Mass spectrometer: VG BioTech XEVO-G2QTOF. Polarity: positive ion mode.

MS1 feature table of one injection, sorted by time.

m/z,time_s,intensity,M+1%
175.080,206,1.7e2,-
288.012,206,1.3e2,-
692.162,208,1.9e2,-
325.073,209,3.7e2,-
165.125,209,3.2e2,-
209.157,209,2.8e2,-
143.035,209,1.2e2,-
754.172,210,3.2e2,28
151.035,210,1.2e2,-
127.076,211,1.6e2,-
459.200,212,4.1e2,42
165.051,212,3.6e2,-
596.179,212,2.1e2,-
379.063,212,2.0e2,-
302.634,212,1.5e2,-
361.087,212,1.3e2,-
207.064,212,3.3e2,-
710.196,212,1.4e2,-
197.117,213,4.1e2,-
451.120,213,3.9e2,-
227.130,213,2.6e2,-
484.210,213,1.7e2,-
337.093,214,4.5e2,-
175.147,214,3.7e2,-
216.125,214,3.4e2,-
353.082,214,1.9e2,-
181.047,214,1.8e2,-
337.081,214,1.7e2,-
183.102,216,2.4e2,-
160.093,216,1.4e2,-
169.977,216,2.3e2,-
225.150,217,3.1e2,-
186.958,217,2.7e2,-
265.108,217,2.1e2,-
419.168,217,1.4e2,-
401.166,217,3.8e2,-
111.016,217,2.2e2,-
209.152,217,1.6e2,-
822.316,217,1.4e2,-
186.954,217,2.1e2,-
155.107,217,1.6e2,-
484.209,217,1.5e2,-
167.104,217,1.4e2,-
611.187,218,3.2e2,24
154.989,218,2.6e2,-
130.008,218,2.4e2,-
503.190,218,1.7e2,-
224.162,218,1.4e2,-
144.084,218,1.2e2,-
156.965,218,1.2e2,-
822.296,219,1.5e2,-
171.989,219,1.8e2,-
190.961,219,1.4e2,-
622.280,219,1.2e2,-
624.276,220,2.1e2,-
648.209,220,1.8e2,-
199.987,220,1.6e2,-
666.227,220,4.0e2,-
128.948,220,2.5e2,-
169.121,220,1.8e2,-
373.065,220,1.7e2,-
637.244,220,2.3e2,38
171.022,220,1.9e2,-
660.153,220,1.5e2,-
322.159,220,1.3e2,-
636.263,220,3.3e2,-
393.079,220,2.0e2,-
834.272,220,1.6e2,-
202.947,220,1.2e2,-
692.156,220,1.2e2,-
391.078,221,4.5e2,-
110.021,221,4.4e2,-
666.214,221,3.8e2,-
224.166,221,2.4e2,-
604.262,221,1.7e2,-
164.043,221,1.7e2,-
484.200,221,1.7e2,-
179.102,221,1.5e2,-
159.964,221,1.6e2,-
141.091,221,1.2e2,-
128.951,222,3.3e2,-
181.120,222,1.6e2,-
186.956,222,3.3e2,-
210.148,222,2.0e2,-
165.127,222,1.8e2,-
165.090,222,1.4e2,-
197.113,222,1.3e2,-
207.138,222,4.3e2,-
434.198,222,3.7e2,-
455.138,222,2.9e2,-
625.141,222,2.7e2,-
664.204,222,2.6e2,-
112.020,222,2.0e2,-
463.208,222,1.6e2,-
149.096,222,1.5e2,-
455.127,223,2.5e2,-
434.210,223,2.1e2,-
183.100,223,1.3e2,-
709.203,223,1.2e2,-
537.208,223,1.2e2,-
102.013,224,1.8e2,-
113.964,224,1.2e2,-
354.094,224,1.2e2,-
322.145,225,4.0e2,-
169.976,225,3.9e2,-
171.993,225,2.3e2,-
709.194,225,1.8e2,-
650.236,225,2.1e2,-
484.208,225,2.0e2,-
199.136,225,1.3e2,-
149.929,225,1.3e2,-
705.216,226,3.1e2,-
706.246,226,2.8e2,-
549.161,226,1.6e2,-
217.065,226,1.5e2,-
417.168,226,4.8e2,-
145.049,226,3.4e2,-
209.118,226,2.5e2,-
127.038,226,2.4e2,-
549.179,226,2.2e2,-
97.027,226,1.6e2,-
241.071,227,3.3e2,-
933.268,227,3.3e2,-
217.070,227,2.5e2,-
189.127,227,2.1e2,-
137.097,227,2.1e2,-
451.108,227,1.6e2,-
191.142,227,1.4e2,-
419.154,227,1.4e2,-
127.040,228,3.0e2,-
322.152,228,2.1e2,-
85.030,228,1.8e2,-
133.051,228,1.7e2,-
661.168,228,1.5e2,-
109.025,228,1.2e2,-
361.090,228,1.5e2,-
518.142,228,1.3e2,-
164.069,229,1.5e2,-
188.956,229,1.4e2,-
270.003,229,1.2e2,-
184.985,230,1.6e2,-
517.131,231,4.6e2,-
533.258,231,3.7e2,-
227.118,231,2.5e2,-
986.324,231,2.3e2,-
202.950,231,2.1e2,-
621.272,231,1.8e2,-
446.181,232,4.0e2,19
630.201,232,3.6e2,-
986.340,232,1.5e2,-
182.983,233,1.9e2,-
986.293,233,1.6e2,-
609.160,233,1.3e2,-
387.203,233,1.5e2,-
574.281,234,3.4e2,-
632.220,234,3.2e2,-
407.074,234,2.5e2,-
533.131,234,2.2e2,-
666.235,234,1.4e2,-
504.195,234,1.2e2,-
514.146,235,2.4e2,-
533.143,235,1.7e2,-
365.137,235,1.3e2,-
581.173,236,2.9e2,38
624.287,236,2.9e2,-
563.168,236,1.4e2,-
210.151,236,1.3e2,-
251.165,236,1.3e2,-
581.184,236,1.6e2,-
133.101,237,4.1e2,-
476.191,237,4.0e2,-
186.955,237,2.9e2,-
609.167,237,2.4e2,-
128.949,237,1.9e2,-
107.067,237,1.6e2,-
613.204,237,1.5e2,-
143.042,237,1.2e2,-
322.155,237,2.0e2,-
137.095,237,1.5e2,-
113.962,237,1.4e2,-
633.221,237,1.2e2,-
181.122,238,4.1e2,-
253.141,238,4.1e2,-
649.199,238,3.5e2,-
449.114,238,2.3e2,-
613.192,238,1.8e2,-
624.271,238,1.4e2,-
370.246,238,3.9e2,-
371.206,238,2.6e2,-
711.286,238,2.2e2,-
235.133,238,2.0e2,-
183.101,238,1.7e2,-
164.040,238,1.5e2,-
834.275,238,3.6e2,29
651.238,238,2.8e2,-
434.116,238,2.0e2,-
181.126,239,2.6e2,-
147.041,239,2.5e2,-
171.992,239,2.3e2,-
253.151,239,2.1e2,-
